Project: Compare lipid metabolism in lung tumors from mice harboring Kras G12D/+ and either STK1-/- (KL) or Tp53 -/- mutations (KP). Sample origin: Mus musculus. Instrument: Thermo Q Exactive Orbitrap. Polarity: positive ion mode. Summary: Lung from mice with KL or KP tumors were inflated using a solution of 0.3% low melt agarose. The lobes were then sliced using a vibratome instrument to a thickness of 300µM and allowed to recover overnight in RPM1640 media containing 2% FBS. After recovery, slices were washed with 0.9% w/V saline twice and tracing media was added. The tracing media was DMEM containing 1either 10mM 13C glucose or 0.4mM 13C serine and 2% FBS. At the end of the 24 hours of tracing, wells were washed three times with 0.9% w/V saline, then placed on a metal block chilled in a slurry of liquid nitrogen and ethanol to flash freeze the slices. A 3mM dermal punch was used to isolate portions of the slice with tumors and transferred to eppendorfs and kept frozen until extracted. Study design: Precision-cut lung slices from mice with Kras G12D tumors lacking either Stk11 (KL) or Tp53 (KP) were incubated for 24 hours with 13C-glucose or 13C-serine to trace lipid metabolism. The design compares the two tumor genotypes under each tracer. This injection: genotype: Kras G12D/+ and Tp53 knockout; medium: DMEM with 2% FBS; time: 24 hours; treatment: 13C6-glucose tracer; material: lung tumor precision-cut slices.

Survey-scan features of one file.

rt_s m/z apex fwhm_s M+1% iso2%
667 711.592 1.1e6 5 55 89
667 960.531 1.0e6 4 113 -
667 739.525 8.8e5 7 - -
667 828.703 8.1e5 13 - -
667 908.640 7.2e5 6 - -
667 792.543 6.7e5 4 - -
667 1263.832 6.7e5 3 - -
668 611.539 5.4e6 5 40 12
668 769.548 3.9e6 6 48 -
668 512.276 1.5e6 5 - -
668 530.287 1.1e6 5 - -
668 659.511 1.0e6 6 54 -
668 871.569 6.1e6 5 53 18
668 1024.677 3.9e6 5 63 27
668 888.595 8.6e5 4 - -
669 729.605 1.2e6 6 58 83
669 583.507 1.1e6 6 - -
669 728.602 9.0e5 6 - -
669 736.511 8.7e5 10 - -
669 546.309 6.6e5 4 - -
669 679.448 3.9e6 5 44 16
669 584.541 1.7e6 5 55 -
669 768.544 1.4e6 4 - -
669 726.595 9.0e5 8 - -
669 1586.072 6.8e5 4 119 -
670 708.551 4.4e6 5 39 -
670 592.568 3.6e6 5 43 -
670 588.555 3.0e6 5 52 -
670 586.548 1.8e6 6 - -
670 587.552 1.2e6 5 - -
670 727.598 1.2e6 6 - -
670 777.535 1.2e6 5 - -
670 723.584 1.1e6 11 - -
670 786.625 8.1e5 5 - -
670 763.579 7.9e5 5 70 99
670 1498.057 4.4e6 4 68 38
670 590.562 3.8e6 5 39 -
670 771.514 3.6e6 5 49 14
670 594.575 2.7e6 5 27 -
670 726.503 2.3e6 5 50 -
670 1504.077 2.2e6 4 71 38
670 782.611 1.6e6 5 47 82
670 936.626 1.3e6 5 - -
670 725.591 1.2e6 5 - -
670 798.527 1.1e6 6 - -
670 832.567 1.0e6 5 - -
670 596.582 9.6e5 6 - -
670 778.597 7.9e5 4 69 -
671 1459.068 1.6e6 4 71 58
671 897.621 1.5e6 4 43 -
671 1408.037 1.1e6 4 74 -
671 615.534 9.8e5 7 - -
671 781.608 7.9e5 4 - -
671 661.467 7.0e5 3 - -
671 1453.047 4.1e6 5 78 51
671 722.582 1.4e6 10 - -
671 1660.088 1.3e6 3 86 -
671 1612.087 8.8e5 5 72 -
671 934.549 7.5e5 4 - -
671 771.559 7.2e5 7 - -
671 1663.101 7.1e5 5 - -
672 777.573 2.9e6 5 51 -
672 677.558 2.6e6 6 44 -
672 774.563 2.0e6 7 47 -
672 799.530 6.6e5 5 - -
672 914.573 5.7e6 6 48 20
672 854.554 1.9e6 14 - -
672 1636.089 1.5e6 5 110 56
672 662.475 1.2e6 5 - -
672 929.835 1.1e6 53 - -
672 904.813 6.8e5 28 - -
673 830.553 7.4e6 8 51 -
673 833.563 2.4e6 7 48 -
673 922.775 1.5e6 59 - -
673 933.545 1.4e6 4 - -
673 587.539 8.5e5 6 60 -
673 746.532 7.7e5 5 - -
673 826.727 7.5e5 17 - -
673 923.779 4.6e6 61 - -
673 868.580 1.6e6 7 - -
673 937.623 8.2e5 9 66 -
673 1642.106 6.6e5 7 93 -
674 913.619 3.3e6 6 - -
674 642.584 1.1e6 5 - -
674 870.615 6.7e5 5 - -
674 918.637 6.6e5 6 - -
674 732.534 6.6e6 4 - -
674 909.545 4.0e6 8 - -
674 1750.120 2.8e6 5 122 71
674 741.564 2.1e6 4 58 88
674 852.553 1.7e6 5 51 -
674 745.577 1.6e6 5 40 -
674 1792.148 1.3e6 4 68 70
674 855.558 1.3e6 5 83 36
674 640.577 1.1e6 6 - -
674 1649.084 8.8e5 12 94 -
674 641.581 8.5e5 6 - -
674 1767.147 8.0e5 5 143 -
674 886.549 8.0e5 7 - -
674 645.544 7.1e5 7 - -
